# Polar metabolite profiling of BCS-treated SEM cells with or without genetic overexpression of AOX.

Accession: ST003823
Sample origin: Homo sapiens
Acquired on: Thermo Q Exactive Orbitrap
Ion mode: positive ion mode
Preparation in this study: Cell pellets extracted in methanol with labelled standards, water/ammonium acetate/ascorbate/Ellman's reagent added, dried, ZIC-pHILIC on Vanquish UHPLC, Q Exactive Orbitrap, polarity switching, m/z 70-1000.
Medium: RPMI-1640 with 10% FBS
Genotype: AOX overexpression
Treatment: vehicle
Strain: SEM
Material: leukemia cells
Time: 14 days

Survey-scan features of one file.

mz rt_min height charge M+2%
280.135 5.89 2.5e5 1 -
284.098 5.89 1.8e5 - -
229.198 5.89 1.5e5 - -
372.990 5.89 1.2e5 1 -
168.123 5.89 1.1e5 - -
182.190 5.89 1.0e5 - -
214.180 5.89 9.9e4 - -
118.050 5.89 6.3e4 - -
400.252 5.89 5.4e4 - -
126.091 5.89 4.8e4 - -
189.993 5.89 4.6e4 - -
450.931 5.89 4.4e4 - -
285.205 5.89 4.3e4 - -
800.946 5.89 4.3e4 - -
246.133 5.89 3.8e4 - -
231.097 5.92 7.9e4 - -
198.185 5.92 7.2e4 - -
207.061 5.92 6.4e4 - -
338.155 5.92 6.1e4 - -
294.205 5.92 5.7e4 - -
103.955 5.92 5.5e4 - -
87.044 5.92 4.9e4 - -
343.294 5.92 4.9e4 - -
174.112 5.92 4.7e4 - -
177.112 5.92 4.4e4 - -
745.865 5.92 3.7e4 - -
245.065 5.94 1.5e5 - -
187.180 5.94 1.4e5 - -
224.076 5.94 1.4e5 - -
124.039 5.94 1.2e5 - -
198.148 5.94 8.9e4 - -
270.102 5.94 7.8e4 - -
264.079 5.94 6.7e4 - -
219.174 5.94 6.1e4 - -
96.044 5.94 5.7e4 - -
216.195 5.94 5.4e4 - -
782.951 5.94 5.1e4 - -
685.195 5.94 5.0e4 - -
242.086 5.94 4.7e4 - -
86.099 5.94 4.7e4 - -
